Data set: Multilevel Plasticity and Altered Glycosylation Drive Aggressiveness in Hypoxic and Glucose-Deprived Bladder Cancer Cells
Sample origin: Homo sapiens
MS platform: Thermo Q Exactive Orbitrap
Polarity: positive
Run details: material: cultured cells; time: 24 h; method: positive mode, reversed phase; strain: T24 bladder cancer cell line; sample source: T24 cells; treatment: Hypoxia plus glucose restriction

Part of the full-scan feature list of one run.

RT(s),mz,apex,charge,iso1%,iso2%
2,130.9762,1.0e5,-,-,-
2,123.0234,4.3e4,-,-,-
4,127.0470,5.7e4,-,-,-
5,141.9645,1.4e5,-,-,-
6,121.0077,4.5e4,-,-,-
7,173.0134,5.3e4,-,-,-
7,132.9759,4.4e4,-,-,-
9,150.0914,5.1e4,-,-,-
10,195.9936,5.5e4,-,-,-
11,176.0318,6.7e4,-,-,-
13,90.0090,1.8e5,-,-,-
13,113.9599,1.6e5,-,-,-
13,115.5389,6.1e4,-,-,-
13,318.9435,5.8e4,-,-,-
14,120.0188,6.9e4,-,-,-
15,99.0141,3.0e5,-,-,-
15,141.9533,8.9e4,-,-,-
15,92.5229,7.8e4,-,-,-
15,130.9617,7.3e4,-,-,-
15,130.9330,5.6e4,-,-,-
17,141.9826,6.2e4,-,-,-
17,199.0128,6.1e4,-,-,-
18,130.9772,1.2e5,-,-,-
18,183.1380,6.4e4,-,-,-
18,111.0237,5.5e4,-,-,-
18,175.1117,4.6e4,-,-,-
19,99.0142,3.2e5,-,-,-
19,183.0806,5.8e4,-,-,-
19,165.9828,5.2e4,-,-,-
20,132.0808,6.2e4,-,-,-
20,97.0289,5.2e4,-,-,-
22,86.5063,6.5e4,-,-,-
22,143.1258,5.1e4,-,-,-
22,247.2056,5.0e4,-,-,-
23,247.9036,6.5e4,-,-,-
23,107.0706,5.9e4,-,-,-
23,232.0137,5.4e4,-,-,-
23,139.0941,4.7e4,-,-,-
24,104.9082,5.0e4,-,-,-
26,151.9498,5.9e4,-,-,-
26,182.0289,5.1e4,-,-,-
26,109.0764,4.7e4,-,-,-
27,136.0643,1.8e5,-,-,-
27,90.0088,1.6e5,-,-,-
27,139.0205,8.2e4,-,-,-
27,112.0954,4.5e4,-,-,-
28,113.9607,1.2e5,-,-,-
28,164.1151,6.2e4,-,-,-
28,120.0310,5.9e4,-,-,-
28,101.9504,5.9e4,-,-,-
29,113.9699,1.7e5,-,-,-
29,113.9972,1.4e5,-,-,-
29,204.0447,6.9e4,-,-,-
29,155.1430,5.5e4,-,-,-
31,113.9320,1.6e5,-,-,-
31,105.9556,6.1e4,-,-,-
31,131.0858,6.1e4,-,-,-
32,130.9772,1.2e5,-,-,-
32,130.9715,8.1e4,-,-,-
32,98.5158,7.1e4,-,-,-
32,132.9028,6.5e4,-,-,-
33,113.9600,1.3e5,-,-,-
35,85.5909,2.3e5,-,-,-
35,449.0776,2.1e5,-,-,-
35,90.0090,1.7e5,-,-,-
35,102.6173,1.4e5,-,-,-
35,160.9726,8.4e4,-,-,-
35,215.0238,6.6e4,-,-,-
35,178.9458,6.3e4,-,-,-
36,71.0737,2.5e5,-,-,-
36,94.1041,2.1e5,-,-,-
36,246.0899,1.8e5,-,-,-
36,141.1387,1.2e5,-,-,-
36,79.5869,8.5e4,-,-,-
37,307.6530,1.4e5,-,-,-
37,113.9323,1.2e5,-,-,-
37,186.1965,9.9e4,-,-,-
37,179.0719,5.4e4,-,-,-
38,86.9933,2.4e5,-,-,-
38,186.6340,2.0e5,-,-,-
38,130.9579,8.0e4,-,-,-
38,130.1359,7.3e4,-,-,-
38,130.9717,7.1e4,-,-,-
38,139.0207,6.6e4,-,-,-
40,95.0444,3.3e5,-,-,-
40,74.0330,3.2e5,-,-,-
40,265.0155,3.1e5,-,-,-
40,192.9764,3.1e5,-,-,-
40,105.9634,3.1e5,-,-,-
40,303.1100,3.0e5,-,-,-
40,121.9582,3.0e5,-,-,-
40,89.1079,2.6e5,-,-,-
40,165.0510,2.5e5,-,-,-
40,216.9507,2.4e5,-,-,-
40,94.5460,2.3e5,-,-,-
40,168.0254,2.2e5,-,-,-
40,118.0352,2.2e5,-,-,-
40,74.0342,2.1e5,-,-,-
40,167.9633,2.1e5,-,-,-
40,105.0037,2.0e5,-,-,-
40,194.9751,1.9e5,-,-,-
40,311.1418,1.8e5,-,-,-
40,146.1599,1.8e5,-,-,-
40,107.9603,1.8e5,-,-,-
40,141.0509,1.7e5,-,-,-
40,146.1734,1.7e5,-,-,-
40,123.9550,1.7e5,-,-,-
40,221.9308,1.6e5,-,-,-
40,171.9590,1.3e5,-,-,-
40,232.9229,1.3e5,-,-,-
40,170.0662,1.2e5,-,-,-
40,198.9402,1.2e5,-,-,-
40,91.0454,1.0e5,-,-,-
40,160.1809,8.4e4,-,-,-
40,116.9722,8.0e4,-,-,-
40,125.9539,7.7e4,-,-,-
40,143.1432,6.3e4,-,-,-
42,245.2334,1.8e5,-,-,-
44,204.2203,3.4e5,-,-,-
44,171.0993,1.7e5,-,-,-
45,191.1042,2.9e5,-,-,-
45,129.0525,2.6e5,-,-,-
45,237.1460,2.5e5,-,-,-
45,101.0036,2.4e5,-,-,-
45,139.0736,2.0e5,-,-,-
45,125.0211,1.9e5,-,-,-
45,111.0533,1.8e5,-,-,-
45,150.0889,1.5e5,-,-,-
45,467.1017,1.3e5,-,-,-
45,177.0904,1.2e5,-,-,-
46,181.0839,7.4e4,-,-,-
47,460.7975,7.4e4,-,-,-
49,497.4561,3.0e5,-,-,-
49,104.1017,2.7e5,-,-,-
49,177.1638,2.4e5,-,-,-
49,289.9914,2.4e5,-,-,-
49,210.9232,2.3e5,-,-,-
49,102.0555,2.0e5,-,-,-
49,387.9588,1.9e5,-,-,-
49,159.1168,1.8e5,-,-,-
49,376.8197,1.3e5,-,-,-
49,181.0495,1.2e5,-,-,-
49,235.2055,1.2e5,-,-,-
49,83.0498,1.2e5,-,-,-
49,129.0547,1.0e5,-,-,-
49,179.1430,8.3e4,-,-,-
49,386.8296,7.8e4,-,-,-
49,221.1900,7.2e4,-,-,-
49,209.1536,6.2e4,-,-,-
49,169.1587,5.9e4,-,-,-
50,161.1325,2.7e5,-,-,-
50,140.0107,2.3e5,-,-,-
50,223.0963,2.3e5,-,-,-
50,205.1951,1.9e5,-,-,-
50,99.0446,1.4e5,-,-,-
50,195.1744,1.4e5,-,-,-
50,97.0654,1.4e5,-,-,-
50,207.1744,1.3e5,-,-,-
50,445.1198,1.3e5,-,-,-
50,153.0546,1.3e5,-,-,-
50,121.9664,1.1e5,-,-,-
50,497.8309,1.1e5,-,-,-
50,185.1537,9.7e4,-,-,-
50,193.1588,9.3e4,-,-,-
50,181.1586,9.2e4,-,-,-
50,93.0705,9.0e4,-,-,-
50,519.1387,8.6e4,-,-,-
50,247.2056,7.6e4,-,-,-
50,183.0807,7.5e4,-,-,-
50,105.0339,7.4e4,-,-,-
50,217.1586,7.1e4,-,-,-
50,175.1118,7.1e4,-,-,-
50,155.1430,7.0e4,-,-,-
50,226.0975,6.9e4,-,-,-
50,392.2873,6.5e4,-,-,-
50,133.0742,6.3e4,-,-,-
50,134.0895,4.7e4,-,-,-
51,141.1273,8.4e4,-,-,-
51,97.1017,8.0e4,-,-,-
51,197.1537,7.7e4,-,-,-
51,222.8953,6.2e4,-,-,-
51,249.2059,5.5e4,-,-,-
51,203.1794,5.4e4,-,-,-
53,164.1070,3.0e5,-,-,-
53,364.0649,2.9e5,-,-,-
53,136.0755,2.5e5,-,-,-
53,144.1019,2.2e5,-,-,-
53,121.0288,1.7e5,-,-,-
53,97.0289,1.6e5,-,-,-
53,267.0239,1.3e5,-,-,-
53,138.0912,1.0e5,-,-,-
53,138.0549,6.9e4,-,-,-
53,179.0719,6.4e4,-,-,-
53,183.1380,6.0e4,-,-,-
53,474.7963,5.3e4,-,-,-
53,211.1693,4.9e4,-,-,-
54,136.1120,2.7e5,-,-,-
54,178.1226,2.4e5,-,-,-
54,157.0861,1.6e5,-,-,-
54,240.9058,1.4e5,-,-,-
